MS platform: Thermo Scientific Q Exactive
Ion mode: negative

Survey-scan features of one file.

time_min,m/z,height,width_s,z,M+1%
3.72,126.905,1.3e6,61,-,-
3.78,254.981,1.7e6,16,-,-
3.90,158.061,1.5e7,34,1,11
3.90,283.264,4.7e6,16,1,21
3.93,279.233,1.6e6,13,1,20
3.97,78.919,3.3e6,30,-,-
3.97,80.917,3.8e6,30,-,-
3.99,255.233,7.8e6,10,1,17
4.12,189.004,2.3e6,24,1,7
4.13,293.176,3.9e6,10,1,18
4.16,159.030,2.0e6,20,-,-
4.16,89.024,1.5e6,28,-,-
4.16,117.019,1.4e6,24,-,-
4.19,248.997,5.4e6,17,1,11
4.25,101.024,1.0e6,20,-,-
4.28,157.123,1.8e6,10,1,11
4.30,555.272,1.9e6,5,1,33
4.30,486.124,1.4e6,6,1,27
4.31,422.162,1.2e6,4,1,24
4.31,143.107,1.1e6,9,1,8
4.32,512.268,1.4e6,8,-,-
4.34,241.073,4.8e6,4,1,13
4.34,514.284,2.7e6,7,1,31
4.34,762.507,1.7e6,4,1,49
4.34,87.009,1.6e6,13,1,4
4.34,738.507,1.1e6,5,1,42
4.37,95.025,2.8e6,4,1,5
4.39,844.563,1.6e6,7,1,49
4.40,840.531,2.3e6,6,1,54
4.40,864.574,1.7e6,6,1,56
4.41,868.606,1.2e6,7,1,52
4.42,840.575,3.1e6,6,1,51
4.42,816.531,3.6e6,7,1,49
4.44,405.912,1.5e6,3,-,-
4.47,409.177,9.9e5,14,1,11
4.47,406.429,2.4e6,8,1,30
4.49,378.132,1.7e6,14,-,-
4.49,406.167,3.2e8,14,1,29
4.50,816.575,1.4e6,8,1,47
4.50,405.905,2.4e6,10,1,28
4.51,406.437,1.6e6,6,1,27
4.51,146.024,9.3e5,25,-,-
4.51,366.161,2.2e6,18,-,-
4.51,792.531,1.8e6,9,1,55
4.59,442.143,1.8e6,22,-,-
4.66,127.076,1.1e6,11,-,-
6.68,150.056,1.9e6,86,-,-
6.68,168.066,5.8e6,85,-,-
6.71,204.043,1.5e6,81,1,9
6.97,329.152,1.0e6,17,1,19
6.97,293.176,3.1e6,17,1,18
7.16,287.612,1.8e6,4,2,28
7.16,288.620,1.4e6,4,2,34
7.18,295.609,1.9e6,4,2,31
7.18,221.034,1.3e6,50,-,-
7.18,885.549,1.3e6,4,1,49
7.19,512.268,4.4e6,4,1,27
7.19,219.037,3.9e6,52,-,-
7.19,500.278,3.8e6,4,1,25
7.19,582.377,3.6e6,4,1,29
7.19,554.346,2.8e6,3,1,28
7.19,602.345,1.7e6,3,1,31
7.19,514.284,3.2e7,4,1,29
7.19,558.333,3.2e7,4,1,30
7.19,530.301,2.4e7,4,1,26
7.19,578.301,1.6e7,4,1,32
7.19,480.309,9.4e6,4,1,26
7.19,599.319,6.4e6,4,1,31
7.19,619.288,6.0e6,4,1,32
7.19,602.301,3.5e6,4,1,36
7.19,556.317,2.6e6,4,1,29
7.19,524.278,2.3e6,4,1,30
7.19,296.617,2.0e6,4,2,30
7.20,554.302,6.9e6,4,1,29
7.20,452.278,5.1e6,4,1,25
7.20,524.299,2.6e6,4,-,-
7.20,508.340,1.0e6,4,1,26
7.20,192.066,1.4e6,5,1,13
7.74,330.481,1.8e6,44,-,-
7.79,355.984,1.8e6,43,-,-
7.79,331.480,1.1e6,44,-,-
7.79,327.486,1.1e6,41,-,-
7.79,199.970,1.0e6,44,-,-
7.80,328.484,1.9e6,44,-,-
7.82,197.973,4.3e6,44,-,-
7.82,246.982,1.3e6,45,-,-
7.83,74.940,1.1e6,44,-,-
7.84,195.976,9.0e6,45,-,-
7.84,356.983,2.1e6,44,-,-
7.84,303.980,1.9e6,45,-,-
7.84,464.986,1.1e6,44,-,-
7.84,299.985,9.8e5,45,-,-
7.84,329.483,2.5e6,44,-,-
7.84,301.983,2.3e6,45,-,-
7.84,354.986,1.9e6,44,-,-
7.84,302.066,1.8e6,22,1,11
7.84,462.989,1.6e6,44,-,-
7.84,409.986,1.4e6,44,1,44
7.84,250.976,1.4e6,45,-,-
7.85,142.973,1.1e7,45,-,-
7.85,89.969,4.8e6,44,-,-
7.85,357.981,1.1e6,44,-,-
7.86,140.976,1.1e7,45,-,-
7.86,70.946,8.0e6,44,-,-
7.86,193.979,7.2e6,45,-,-
7.86,87.972,7.0e6,45,-,-
7.86,72.943,6.1e6,45,-,-
7.86,123.949,2.3e6,45,-,-
7.86,108.920,1.4e6,43,-,-
7.86,106.923,1.3e6,44,-,-
7.87,144.970,3.6e6,45,-,-
7.87,125.946,2.3e6,45,-,-
7.87,248.979,2.1e6,45,-,-
7.94,101.024,2.5e6,7,1,5
7.95,216.981,9.5e5,8,1,8
7.95,124.991,1.5e6,6,1,3
7.97,103.040,9.7e5,9,1,5
7.99,94.925,1.1e6,57,-,-
7.99,92.928,1.6e6,57,-,-
8.01,303.146,1.4e6,7,1,16
8.06,157.036,3.7e6,15,-,-
8.06,139.984,1.7e6,10,1,18
8.07,235.072,9.9e5,6,1,13
8.08,122.976,1.1e6,17,-,-
8.09,226.996,2.2e6,26,-,-
8.09,261.055,1.5e6,12,1,10
8.10,134.894,1.7e6,30,-,-
8.10,134.047,1.3e6,24,1,6
8.11,182.930,3.6e6,13,1,13
8.14,160.842,4.6e6,3,1,2
8.14,164.836,1.4e6,3,-,-
8.15,197.808,4.6e6,7,1,2
8.15,195.811,3.8e6,3,1,2
8.22,209.949,1.0e7,23,1,12
8.56,89.024,1.4e7,17,1,3
8.61,103.040,1.4e7,12,1,5
8.72,189.040,1.0e7,10,1,8
8.80,146.966,4.1e6,78,-,-
8.94,256.077,2.8e6,10,-,-
8.96,218.103,8.8e7,9,1,10
8.96,437.213,9.0e6,6,1,20
8.96,254.080,8.4e6,10,1,10
8.96,146.082,1.3e6,8,1,8
8.96,281.099,1.4e7,10,1,10
8.97,204.085,1.7e6,21,-,-
8.99,164.005,9.7e5,7,-,-
9.00,203.082,1.4e7,22,-,-
9.04,246.074,1.0e6,24,1,11
9.05,164.003,1.1e6,4,-,-
9.07,165.075,8.6e6,27,1,4
9.09,147.045,3.4e6,26,-,-
9.09,164.071,8.7e7,27,-,-
9.32,130.040,1.6e6,2,-,-
9.32,160.061,3.0e6,7,1,7
9.38,130.051,1.2e6,7,1,6
9.39,130.041,1.4e6,2,-,-
9.41,582.198,2.5e6,12,1,34
9.43,116.035,1.6e6,7,1,4
9.44,130.134,2.6e6,3,-,-
9.44,126.905,1.5e6,55,-,-
9.44,349.080,1.2e6,7,1,13
9.45,119.017,2.7e6,78,1,4
9.47,201.025,2.5e6,35,-,-
9.51,255.233,1.3e6,164,1,16
9.51,212.090,2.2e6,38,1,10
9.52,226.075,1.7e6,15,1,6
9.52,283.164,1.1e6,12,-,-
9.53,268.122,3.2e6,13,1,8
9.53,250.111,1.3e6,14,-,-
9.54,130.134,3.2e6,10,1,7
9.57,130.039,3.1e6,12,-,-
9.59,128.035,7.7e6,5,1,5
9.59,146.046,2.6e6,5,1,7
9.59,144.030,1.0e6,9,-,-
9.59,337.044,4.1e6,6,1,11
9.59,360.071,1.5e6,6,1,14
9.60,237.091,1.6e7,6,1,8
9.60,187.072,2.8e6,6,1,8
9.60,231.098,1.8e6,6,1,10
9.60,216.099,1.3e6,6,1,10
9.62,130.040,3.2e6,7,-,-
9.65,130.087,2.4e8,58,1,7
9.65,134.894,5.4e6,11,-,-
9.65,116.928,1.4e6,13,-,-
9.66,94.980,1.4e6,57,-,-
9.67,136.891,1.7e6,11,-,-
9.67,293.176,1.1e6,88,-,-
9.70,130.040,2.9e6,3,-,-
9.76,130.039,2.3e6,4,-,-
9.86,130.040,2.2e6,4,-,-
9.91,130.135,1.8e6,3,-,-
10.04,130.039,2.1e6,12,-,-
10.09,209.949,3.6e6,22,1,12
10.10,130.134,2.1e6,5,1,6
10.12,146.966,4.6e6,37,-,-
10.16,130.040,2.2e6,8,-,-
10.22,130.135,2.2e6,11,-,-
10.28,130.040,1.4e6,3,-,-
10.29,126.003,1.7e6,36,-,-
10.30,249.022,1.0e6,26,-,-
10.32,124.007,3.7e7,37,-,-
10.44,148.043,7.2e6,62,1,6
10.80,176.093,2.2e6,38,1,8
11.05,105.989,1.0e6,105,-,-
11.06,180.066,1.5e7,50,1,10
11.06,146.966,5.0e6,42,-,-
11.48,208.985,1.2e6,66,-,-
11.55,222.134,3.0e6,6,1,10
11.56,141.017,1.2e7,71,1,5
11.56,201.025,5.2e6,33,-,-
11.59,121.029,2.1e6,387,1,9
11.63,128.035,7.7e6,5,1,5
11.64,237.091,7.9e6,6,1,8
11.64,187.072,1.6e6,5,-,-
11.64,231.098,9.6e5,5,1,11
11.65,337.044,1.8e6,5,-,-
11.66,116.112,1.2e6,1,1,6
11.67,116.111,1.2e6,4,1,6
11.67,116.031,1.4e6,2,-,-
11.67,125.006,1.0e6,6,-,-
11.67,216.099,9.6e5,6,-,-
11.68,124.007,1.4e8,6,1,0
11.68,249.022,5.2e6,5,1,4
11.68,79.957,3.2e6,6,-,-
11.68,125.010,3.1e6,6,-,-
11.70,116.071,9.7e7,14,1,6
11.71,124.050,1.1e6,4,-,-
11.74,310.091,1.2e6,7,1,2
11.74,271.004,1.1e6,41,-,-
11.79,379.145,1.7e6,50,-,-
11.80,119.976,2.2e6,21,-,-
11.80,146.966,1.1e6,10,-,-
11.82,302.155,2.0e6,16,-,-
11.98,89.024,9.6e5,3,-,-
12.02,89.024,1.0e6,2,-,-
12.07,247.068,1.5e6,46,-,-
12.07,185.156,1.1e6,12,-,-
12.07,91.031,1.0e6,12,-,-
12.08,89.024,1.0e6,5,-,-
12.14,184.994,1.1e6,4,-,-
12.15,89.024,1.0e6,3,-,-
12.16,100.030,9.4e5,32,-,-
12.16,221.053,6.4e7,36,1,0
12.17,89.024,1.1e6,4,-,-
12.18,179.056,1.0e6,32,-,-
12.19,248.071,1.9e7,47,-,-
12.19,117.038,9.5e5,30,-,-
12.19,187.080,1.4e6,32,-,-
12.20,92.034,2.8e7,32,-,-
12.20,74.023,1.4e7,31,-,-
12.20,118.041,1.3e7,32,-,-
12.20,149.055,7.9e6,32,-,-
12.20,220.049,5.2e6,36,-,-
12.20,136.051,3.3e6,32,-,-
12.20,89.043,1.6e6,31,-,-
12.22,105.038,9.8e6,34,1,1
12.22,185.157,1.2e6,5,-,-
12.22,167.065,1.2e7,32,-,-
12.22,123.048,1.2e7,32,-,-
12.22,305.045,4.7e6,35,1,11
12.22,184.996,1.2e6,13,-,-
12.23,222.046,1.6e6,36,-,-
12.23,370.156,1.1e6,28,-,-
12.23,246.046,9.9e5,8,1,29
12.24,154.062,2.5e6,32,-,-
12.24,91.031,1.1e6,8,-,-
12.24,245.097,4.0e7,32,-,-
12.25,185.076,1.0e8,32,1,0
12.25,223.050,2.1e7,36,1,0
12.25,245.043,1.5e7,8,-,-
12.25,371.159,6.4e6,28,-,-
12.25,244.094,3.1e6,31,-,-
12.25,89.024,1.1e6,7,-,-
12.25,166.062,1.0e6,31,-,-
12.27,184.073,8.6e6,32,-,-
12.27,90.019,2.3e6,32,-,-
12.27,246.100,9.9e5,30,-,-
12.36,89.024,9.8e5,4,-,-
12.70,85.999,1.1e6,168,-,-
12.74,165.019,1.4e6,8,1,9
12.76,245.043,8.1e6,8,1,7
12.80,94.980,9.8e5,92,-,-
12.83,265.083,9.3e5,9,1,13
12.84,146.966,4.1e6,36,-,-
12.89,126.905,1.9e6,113,-,-
12.89,94.030,1.2e6,12,-,-
12.90,182.009,2.0e6,11,1,8
13.12,105.989,1.1e6,74,-,-
13.18,145.014,3.8e7,9,1,6
13.18,101.024,8.7e6,10,1,4
13.21,140.035,2.6e6,9,1,6
13.21,184.025,1.6e6,9,1,7
13.21,96.045,1.2e6,9,1,5
13.24,108.012,1.7e6,17,1,3
13.24,167.997,1.0e6,10,-,-
13.27,348.087,1.2e6,9,1,15
13.30,115.004,1.4e7,9,1,4
13.30,71.013,1.5e6,9,1,3
13.33,203.028,1.1e6,14,1,5
13.35,118.051,3.8e7,18,1,5
13.38,251.070,3.6e6,10,1,8
13.43,201.025,2.3e6,59,1,10
13.43,164.038,2.2e6,13,-,-
13.46,144.078,1.3e6,10,1,5
13.48,188.056,1.0e7,9,1,8
13.48,131.035,1.0e6,18,1,6
13.52,117.019,2.0e7,8,1,4
13.52,73.029,2.0e6,9,1,4
13.52,161.045,1.8e6,9,1,6
13.54,147.030,1.0e7,7,1,5
13.54,320.092,1.8e6,8,1,11
13.54,152.002,1.6e6,13,1,4
13.54,129.019,1.5e6,8,1,6
13.54,288.109,9.6e5,7,1,12
13.56,195.051,5.3e6,34,1,7
13.59,145.062,4.2e7,11,1,6
13.59,166.014,1.9e7,11,1,8
13.59,74.024,1.4e7,15,1,0
13.59,122.025,5.3e6,11,1,7
13.59,304.061,4.4e6,11,1,10
13.59,127.051,3.1e6,11,1,5
13.59,664.117,1.2e6,9,1,29
13.62,182.009,2.9e6,8,1,7
13.62,103.003,2.6e6,8,-,-
13.62,94.030,2.4e6,10,1,6
13.62,138.019,1.6e6,8,-,-
13.62,403.555,1.3e6,8,2,34
13.65,288.120,4.9e6,8,1,12
13.68,306.076,1.4e8,8,1,11
13.68,613.160,2.6e6,8,1,26
13.68,193.035,1.8e6,12,1,5
13.68,328.058,1.0e6,10,1,9
13.70,146.046,9.2e7,10,1,6
13.70,128.035,1.2e7,10,1,5
13.70,102.056,1.0e7,10,1,4
13.70,89.024,2.0e6,17,1,4
13.70,173.056,1.9e6,8,1,7
13.70,272.089,1.4e6,10,1,13
13.70,132.963,1.0e6,8,1,8
13.73,133.014,1.7e8,13,1,5
13.73,115.003,8.4e6,13,1,4
13.73,71.013,1.1e6,13,1,3
13.76,132.966,1.9e6,12,1,4
13.76,382.550,1.1e6,10,2,24
13.79,316.116,9.8e6,8,1,10
13.79,242.080,2.8e6,8,1,7
13.82,132.030,3.1e6,12,-,-
13.82,160.061,2.2e6,8,1,8
13.82,75.008,2.2e6,87,-,-
13.82,219.562,1.6e6,8,2,19
13.82,98.025,1.4e6,8,-,-
13.84,214.048,2.3e7,8,1,6
13.84,104.035,2.0e7,18,-,-
13.84,131.082,5.3e6,8,1,6
13.84,174.088,5.1e6,8,1,7
13.84,321.087,3.2e6,10,1,9
13.84,344.032,3.0e6,12,1,11
13.84,126.905,1.7e6,7,-,-
13.84,187.108,9.9e5,7,-,-
13.84,312.025,9.8e5,8,1,9
13.87,158.939,1.1e6,6,-,-
13.90,202.012,2.3e6,12,1,6
13.90,359.043,1.1e6,10,-,-
13.92,132.946,1.6e6,16,-,-
13.92,606.073,1.3e6,10,1,22
13.95,156.990,2.9e8,15,1,4
13.95,254.968,1.4e7,12,1,7
13.95,352.945,1.4e7,10,1,8
13.95,450.921,4.6e6,10,1,11
13.95,310.934,3.9e6,12,1,7
13.95,408.911,3.0e6,12,1,9
13.95,548.898,1.2e6,8,1,10
13.95,490.857,9.9e5,12,1,8
13.95,506.888,9.4e5,10,1,12
13.98,156.927,3.7e6,10,1,4
13.98,294.903,2.7e6,13,1,8
13.98,158.970,1.8e6,13,1,5
13.98,392.880,1.8e6,12,1,8
13.98,142.975,1.7e6,15,1,6
13.98,114.980,1.2e6,13,-,-
13.98,452.901,1.1e6,12,1,12
14.01,330.870,4.8e6,8,-,-
14.01,428.846,1.8e6,7,-,-
14.01,332.867,1.1e6,8,-,-
14.04,96.960,5.2e7,8,-,-
14.04,194.937,3.8e6,8,-,-
14.04,157.054,3.3e6,15,1,4
14.04,98.956,2.2e6,8,-,-
14.04,232.893,2.1e6,8,-,-
14.06,133.014,1.5e7,5,1,4
14.06,603.003,2.0e6,8,-,-
14.06,126.905,1.5e6,10,-,-
14.06,346.055,1.5e6,11,1,11
14.09,154.062,1.9e7,11,1,7
14.09,306.076,7.7e6,8,-,-
14.09,662.101,5.2e6,8,1,26
14.09,565.047,3.9e6,6,1,16
14.09,116.928,3.4e6,6,-,-
14.09,195.051,3.3e6,8,1,7
14.09,158.939,1.8e6,5,-,-
